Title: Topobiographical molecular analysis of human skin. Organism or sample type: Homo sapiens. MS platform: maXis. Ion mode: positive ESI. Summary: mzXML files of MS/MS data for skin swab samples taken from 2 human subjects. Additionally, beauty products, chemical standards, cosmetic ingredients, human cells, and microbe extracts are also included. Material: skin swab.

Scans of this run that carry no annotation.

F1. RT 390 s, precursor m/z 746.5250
109.0960 11
113.0624 8
125.1329 7
133.0815 12
141.0175 9
143.0838 7
163.0233 6
177.1090 8
189.1119 8
209.0536 7
227.1232 8
265.1593 7
287.2501 7
293.1976 7
317.2818 10
332.2720 7
353.2204 8
354.2113 7
365.1485 12
401.1913 20
409.2773 8
415.2315 7
418.7473 8
463.2697 7
483.3654 100
484.3691 52
485.3720 24
504.8503 7
605.5750 7
614.4776 7
710.4490 7
711.4404 7
714.9500 8
729.5345 25
730.5446 18
744.5418 9

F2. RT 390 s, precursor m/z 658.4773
105.0291 14
111.1175 15
121.0996 15
133.0850 39
177.1106 27
181.1913 14
187.0751 15
188.0962 14
214.9123 14
221.1366 27
265.1665 16
283.1672 14
305.2199 15
309.1826 14
319.1971 18
339.2960 15
349.2708 14
355.2298 16
358.1812 14
365.1286 20
376.7709 16
380.2676 14
450.3102 14
459.2799 24
470.7801 16
568.8532 15
569.8400 14
639.4610 61
640.4277 16
640.4712 37
641.4805 88
642.4877 41
643.4877 20
655.3831 20
656.4884 100
656.9351 14

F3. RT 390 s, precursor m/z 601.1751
105.0312 7
106.0360 5
133.0814 16
149.0568 5
155.0954 4
163.0739 9
165.0801 7
177.1095 12
210.1156 8
221.1331 8
233.0409 5
233.0753 11
261.1086 5
262.1077 5
265.1617 6
267.1715 7
301.2212 5
309.1891 7
343.0996 5
365.1315 32
366.1318 6
371.2290 5
382.0920 5
415.2528 100
416.2523 28
479.1687 5
480.1657 5
483.3775 5
503.3185 6
583.4384 11
584.4399 11
593.9128 8
594.4133 10
598.3652 5
598.4673 5
599.3798 5

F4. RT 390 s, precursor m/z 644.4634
101.0575 8
117.0889 7
130.0985 7
133.0854 14
138.1331 8
147.0756 8
177.1071 24
219.1180 7
221.1375 19
239.1461 10
265.1625 9
276.1524 8
277.2103 8
309.1895 7
315.2788 10
319.2077 8
327.2124 9
353.2067 10
365.1350 11
366.1470 9
370.1356 7
402.1691 7
441.2684 7
459.2758 100
460.2782 29
461.2892 8
472.2954 13
547.3475 7
555.8737 8
627.4594 14
637.9457 14
638.4432 14
640.4140 17
641.4196 10
641.4776 11
642.4906 19

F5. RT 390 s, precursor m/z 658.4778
95.0807 12
114.0942 10
133.0832 24
149.0667 11
177.1100 20
178.1146 10
221.1344 9
227.1081 9
227.2410 10
228.2431 10
233.0682 9
265.1609 22
290.2263 11
298.7465 11
337.1064 12
353.2134 12
363.2448 10
364.7696 12
365.1364 19
366.2444 10
377.1183 10
377.1801 10
403.1864 10
459.2829 12
460.2950 10
471.7770 10
481.3558 10
531.7659 10
560.3498 10
568.8627 10
630.3995 10
639.4725 13
641.4816 100
642.4854 29
643.4974 13
656.4933 46

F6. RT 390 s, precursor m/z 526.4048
89.0608 8
127.1448 7
133.0845 33
136.9766 7
143.0766 7
144.0748 6
173.0162 7
175.1311 8
177.1102 21
199.1331 8
205.1567 7
209.1139 9
221.1341 15
222.1340 7
227.2320 8
266.1627 7
271.2598 8
281.1967 7
287.2549 14
301.2261 7
313.2694 8
327.2010 54
328.2057 12
353.2092 7
375.2995 7
403.2245 9
428.2681 14
494.3069 14
494.7986 11
496.1635 9
500.4997 7
507.3834 20
509.4004 100
510.4025 36
515.8495 7
524.4109 32

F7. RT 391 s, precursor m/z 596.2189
102.0653 3
105.0314 45
106.0334 6
133.0843 8
139.0835 3
145.0980 4
149.0581 68
150.0610 6
163.0730 100
164.0768 16
165.0834 4
177.1087 5
179.1258 3
193.0839 29
221.1127 20
233.1289 4
239.1352 3
243.1673 4
269.1530 3
276.1553 3
283.1471 5
341.0977 58
342.1031 11
353.2112 6
359.1093 3
369.1301 20
381.1482 4
399.1434 10
400.1396 5
415.2511 41
416.2491 3
482.2941 4
517.3723 5
523.2953 5
580.2188 4
583.4449 4

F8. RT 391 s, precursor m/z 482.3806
102.0673 9
113.1312 8
117.0910 9
129.0755 7
133.0835 48
134.0880 8
142.0890 8
146.0575 8
155.0951 9
161.0922 9
177.1092 39
188.1017 7
195.1278 9
199.1164 11
221.1343 22
243.1442 10
265.1639 12
271.2586 10
283.1718 43
284.1785 9
287.2062 8
315.2780 10
316.2920 16
384.2282 18
384.7326 15
392.7448 19
421.3466 10
450.7785 8
461.2649 8
463.3608 27
464.3631 10
465.3773 100
466.3777 41
467.3848 10
476.8361 19
479.1903 10

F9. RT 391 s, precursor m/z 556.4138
133.0836 18
134.0929 2
163.0715 3
177.1102 19
179.0060 3
181.1163 2
221.1365 7
222.1346 4
232.1326 3
283.1701 5
296.1941 2
300.2764 3
304.7025 3
321.1465 2
327.1993 6
344.2430 2
371.2246 100
372.2315 21
373.2277 6
397.2441 6
406.7592 3
450.2744 5
458.7863 4
473.3400 4
474.3483 4
484.1383 2
484.3964 3
539.4122 9
540.4197 5
541.3795 3
549.8890 9
550.3881 5
550.8858 8
552.3749 3
553.4283 3
554.3839 3

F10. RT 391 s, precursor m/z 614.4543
127.1492 9
131.0777 8
133.0832 23
177.1115 29
183.2093 8
221.1362 15
237.1286 8
241.1223 9
243.2416 11
252.1623 9
277.0930 9
287.1691 8
301.2695 10
311.2057 9
315.2908 12
337.0995 15
353.2091 14
354.2187 16
366.2367 8
371.2456 8
381.0122 8
397.2292 12
403.2382 8
414.7656 10
415.2472 28
425.2574 8
443.2819 13
482.3638 9
516.3101 8
582.3697 16
595.4304 13
597.4570 100
598.4547 47
599.4636 9
612.3403 10
612.4631 37

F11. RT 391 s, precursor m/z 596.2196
105.0313 67
106.0359 8
133.0823 6
134.0914 5
149.0581 85
150.0598 10
157.9683 5
163.0741 100
164.0788 18
177.1115 4
182.9941 5
193.0840 62
194.0876 6
221.1161 25
221.1563 5
222.1199 17
255.1768 4
265.1582 6
309.1841 4
339.1713 4
341.0985 76
342.1024 9
369.1313 11
399.1399 6
400.1449 7
407.1803 4
415.2485 23
421.1266 5
513.4158 6
517.3703 13
517.4311 5
518.3709 6
553.2236 4
572.3246 5
579.2032 6
583.4295 5

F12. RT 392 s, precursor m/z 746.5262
105.0637 11
118.0913 12
149.0594 12
157.0925 13
161.1149 11
171.1097 11
177.1145 12
227.2260 11
229.2113 12
246.0684 12
250.1332 15
302.7967 12
309.1906 16
316.2874 11
353.2168 11
357.1546 12
360.2913 12
385.1487 11
396.2145 11
397.1966 11
447.3571 10
483.3680 25
504.3141 11
506.7952 10
509.3944 14
541.5853 10
591.3776 11
642.4517 12
681.2798 10
714.9497 11
728.5404 14
729.5418 100
730.5342 53
731.2825 13
731.5386 17
744.5419 28

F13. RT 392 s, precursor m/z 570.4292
99.1143 5
133.0851 9
134.0857 7
145.1003 6
177.1100 11
181.1912 5
198.0880 5
199.1213 5
221.1332 11
225.7599 5
229.1518 5
265.1665 7
269.1693 5
315.2885 7
324.2859 6
331.2326 6
353.2128 9
359.3048 6
371.1575 5
371.2264 25
372.2285 9
423.2999 7
465.3844 7
472.2823 5
527.3719 5
528.3511 5
551.3173 6
551.4145 12
552.4199 6
553.4286 100
554.4314 29
555.4310 5
556.4268 7
567.3268 6
568.4390 27
568.8625 5

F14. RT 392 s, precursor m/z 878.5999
117.0673 45
133.0843 60
171.1019 33
175.0988 30
176.1395 31
177.1092 76
191.1452 31
205.1481 43
227.1271 46
233.0591 30
233.1289 33
235.1672 30
247.1330 30
257.1465 34
258.0591 28
309.1888 33
313.1976 28
315.2938 85
322.1377 28
365.1418 30
381.2723 36
397.1847 31
486.2914 33
527.5380 28
530.2814 33
575.4109 28
577.5160 28
700.7526 36
718.1589 30
826.7322 30
836.1224 39
861.6084 100
862.4963 30
862.6168 33
863.6296 43
874.5552 30

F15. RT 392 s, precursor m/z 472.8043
124.0876 12
133.0830 28
135.1167 12
149.0594 12
166.0862 12
221.1371 16
230.1498 11
265.1607 12
271.2594 13
276.1554 11
288.2651 14
298.1786 10
333.1955 18
362.2141 25
370.7299 17
373.2067 29
373.7143 13
384.7274 23
443.7690 11
453.2835 12
453.3286 23
453.8217 10
454.3239 10
461.8334 96
462.3363 46
462.8474 11
463.3364 11
464.3123 100
464.8126 17
465.3221 18
470.3441 75
470.8490 57
471.2283 13

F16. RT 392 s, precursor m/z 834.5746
117.0882 38
133.0150 14
133.0852 38
135.0821 13
163.0741 17
177.1103 26
184.0796 15
193.1219 15
205.1516 15
221.1120 15
222.1390 15
265.1593 30
277.0845 15
280.1808 15
283.1672 26
305.1087 13
307.1750 19
309.1819 28
315.2839 26
335.9897 16
365.1342 21
381.0084 15
427.1332 17
428.1487 21
469.1378 15
616.3122 15
641.4695 21
662.3987 14
664.3139 16
773.8754 14
817.5853 100
818.5923 92
820.6002 18
830.5259 15
831.5221 22
832.5897 15

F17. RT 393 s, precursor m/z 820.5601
113.0602 22
119.0873 29
133.0834 30
161.1174 22
175.1001 24
178.1187 18
179.1248 25
197.1378 18
216.1381 18
219.1180 28
221.1349 29
223.1447 18
257.2352 18
265.1639 57
266.1688 25
271.2599 34
271.2970 18
301.2736 32
307.1680 23
309.1907 25
328.2217 19
353.2135 30
365.1366 18
415.2557 24
441.2639 19
509.3003 18
530.2311 18
536.4019 21
583.4174 18
788.6795 20
803.5709 71
804.5752 80
808.7271 18
817.4380 24
817.5870 100
818.5804 87

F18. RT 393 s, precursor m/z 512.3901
97.1017 3
133.0831 19
135.1029 4
177.1080 6
178.1152 3
183.2066 5
199.1230 6
200.1275 4
221.1340 9
232.1222 5
233.0773 5
239.1448 5
243.1450 3
243.8126 4
271.2642 4
276.7271 3
283.1699 5
284.1617 4
301.8530 4
309.1927 5
312.7439 4
315.2853 3
327.1986 100
328.2019 14
329.2064 10
333.1822 4
363.1386 3
406.2511 5
406.7436 6
414.7567 6
423.7664 4
495.3844 9
496.3925 3
505.8577 13
506.3612 5
506.8702 5

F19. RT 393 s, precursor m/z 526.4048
109.0999 6
111.1139 9
133.0828 20
177.1104 19
183.2089 5
199.1253 10
210.1127 11
221.1372 11
227.1336 6
243.1497 11
245.1301 5
254.1432 5
265.1652 11
271.2577 16
287.2029 6
287.2606 8
315.2874 8
327.2000 31
328.2030 12
331.2290 5
341.2323 5
386.1952 5
402.1770 6
436.7732 5
463.6805 5
483.2901 5
491.3657 7
494.3041 7
507.3809 17
508.3887 12
509.4020 100
510.4038 23
511.4024 12
523.7820 5
524.3622 6
524.4114 15

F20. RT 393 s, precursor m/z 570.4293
111.1174 9
133.0855 41
177.1094 22
196.1257 8
221.1382 26
231.1116 7
239.0060 7
243.1487 8
247.1581 7
259.0918 7
265.1666 11
283.1706 11
287.2481 17
299.7496 9
301.2177 8
315.2828 11
323.1734 10
353.2132 12
366.1416 8
371.2277 27
372.2253 16
373.2249 8
411.1859 8
437.3536 11
439.7658 9
465.3731 8
469.2455 9
549.3351 8
551.4107 33
552.4166 7
553.4321 100
554.4359 43
555.4525 12
563.8708 9
567.8246 8
568.4381 28

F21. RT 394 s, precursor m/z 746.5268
89.0575 12
117.0888 10
133.0836 12
143.0813 6
155.1820 8
163.0739 8
171.1122 6
177.1102 35
184.1037 7
237.1254 8
244.1260 7
265.1640 15
271.2607 16
272.2687 7
283.0967 7
307.9733 7
309.1887 12
315.2824 20
316.2908 8
341.2651 7
345.1657 7
353.2076 10
404.2247 7
429.1487 7
503.7292 7
538.3327 7
547.3256 11
605.2662 7
627.1187 7
713.5239 7
729.5331 100
730.5432 35
731.5415 14
733.5515 8
744.4677 9
744.5635 9

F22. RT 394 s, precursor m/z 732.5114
117.0882 29
131.0640 10
133.0847 56
175.0908 13
177.1095 68
178.1176 13
213.2223 11
219.1120 9
221.1372 34
222.1428 29
223.1505 10
257.2455 33
262.1858 10
265.1625 20
271.2582 20
301.2692 20
302.2714 22
309.1878 25
315.2782 15
321.2104 9
327.1958 15
327.2677 10
332.1558 9
365.1366 17
419.2516 10
441.2636 18
460.2915 10
547.3325 10
715.5207 100
716.5196 53
717.5233 28
718.5264 10
728.5159 12
729.5276 47
730.5326 12
730.5472 20

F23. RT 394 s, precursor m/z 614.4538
113.1363 6
133.0847 31
143.0884 11
163.0206 6
177.1097 14
178.1091 6
189.0447 9
221.1383 9
222.1359 10
225.2224 6
249.0620 6
249.1687 8
251.0704 9
252.1621 7
259.0925 7
265.1628 14
271.2596 10
277.0902 12
285.1880 6
309.1846 9
315.2869 10
316.2938 11
321.2425 6
331.1202 6
337.1002 10
353.2209 8
403.3418 8
415.2468 22
533.3405 10
553.4244 8
582.3673 10
597.4539 100
598.4587 46
599.4681 7
612.4730 7
612.9059 7

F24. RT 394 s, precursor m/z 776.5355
133.0839 56
134.0875 24
177.1092 27
180.9503 22
195.0940 20
221.1382 31
245.1367 24
257.2548 19
258.1420 22
263.1420 19
265.1612 30
265.1915 21
271.2648 25
301.2693 31
315.2830 26
316.2919 32
317.2887 22
325.1312 21
337.0910 20
349.2742 21
353.2109 40
397.2321 31
418.2061 21
424.2574 21
434.2812 29
465.3303 25
556.4359 20
592.3608 29
612.9503 24
613.2308 27
759.5438 78
760.5491 56
761.5515 36
773.2444 23
773.5541 100
774.5601 47

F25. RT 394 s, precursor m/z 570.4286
89.0570 4
133.0845 21
177.1103 19
199.1230 7
205.1409 4
221.1357 10
233.0642 6
239.1493 5
243.2283 4
265.1602 9
271.2570 5
272.2604 5
273.2422 5
283.1749 5
287.1824 4
288.2582 5
309.1916 5
315.2876 4
327.1983 8
340.2155 4
353.2114 5
371.2258 32
430.7069 4
441.2642 4
450.2674 5
472.2799 5
481.3003 5
509.3967 5
538.8310 4
539.3458 5
551.4048 6
553.4278 100
554.4302 36
555.4333 15
567.3244 4
568.4393 8

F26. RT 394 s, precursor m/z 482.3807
107.0950 7
124.1296 7
127.1477 9
133.0844 30
135.0266 7
141.1142 7
147.0345 7
155.0928 6
161.1173 7
166.0874 7
177.1079 29
195.1190 13
221.1352 18
235.2036 7
239.1448 10
243.1522 12
265.1611 12
271.2554 12
283.1716 60
284.1759 8
293.1769 6
296.0161 10
309.1937 7
315.2802 12
349.3076 7
361.1747 7
384.2344 11
392.7513 6
399.0847 7
401.1686 6
432.1854 7
434.4823 7
450.3264 9
463.3589 18
465.3748 100
466.3797 30

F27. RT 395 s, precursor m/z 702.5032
111.1151 7
113.1299 5
117.0901 8
133.0843 27
133.1089 5
156.0971 6
163.0719 11
177.1096 19
184.0847 5
221.1388 15
227.2356 8
265.1628 8
271.2566 15
272.2686 7
309.1837 12
311.1935 7
315.2824 15
316.2834 11
337.1043 9
343.1488 9
353.2133 8
365.1342 32
366.1373 7
459.2766 7
466.3810 6
503.3031 21
505.3069 7
605.4169 12
606.4399 11
641.4830 6
642.4771 8
685.5061 100
686.5120 49
687.5114 15
699.0949 6
700.5079 7

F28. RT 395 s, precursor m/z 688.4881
91.0531 6
102.0652 6
107.0476 5
133.0830 41
134.0923 5
177.1108 22
183.2094 5
221.1342 18
254.1422 6
257.2428 21
258.2447 6
265.1604 12
266.1635 11
271.2640 8
272.2602 7
301.2677 16
309.1896 13
315.2815 11
335.1953 5
353.2132 15
372.2286 5
397.2378 7
441.2704 7
459.2745 13
503.2995 11
504.2984 5
591.3817 5
605.4129 6
627.4714 8
671.4896 100
672.4935 32
673.5054 10
675.4604 7
684.4326 5
685.5049 18
686.5098 11

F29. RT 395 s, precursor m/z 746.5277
107.0826 11
125.1038 10
129.0663 11
133.0836 15
161.1147 11
177.1080 18
183.2091 11
222.1417 11
227.2361 15
265.1585 10
278.1309 11
283.1166 10
310.1926 11
315.2880 27
316.2905 15
401.3117 11
433.2810 11
441.2688 14
442.2745 15
447.3709 12
467.2702 11
467.5710 11
483.3561 12
535.1678 12
547.3344 17
560.3254 12
643.4744 13
649.4597 15
657.3978 13
663.3297 13
707.3354 11
729.5376 100
730.5398 29
731.5377 15
743.4366 14
743.4738 13

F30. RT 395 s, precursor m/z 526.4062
102.0692 3
117.0915 3
133.0834 17
141.1235 2
141.1590 3
145.9804 2
177.1098 18
178.1156 4
183.2101 3
184.2142 3
219.1244 2
221.1358 16
221.1738 2
227.1264 4
227.2361 4
230.1481 2
239.1497 7
243.1514 2
244.1476 3
283.1722 4
294.7140 2
307.1652 3
309.1854 4
312.2444 2
315.2874 12
316.2859 4
327.1985 32
328.2012 9
329.2018 2
465.3752 4
494.3134 8
507.3714 6
509.4015 100
510.4058 29
511.4109 8
524.8239 3
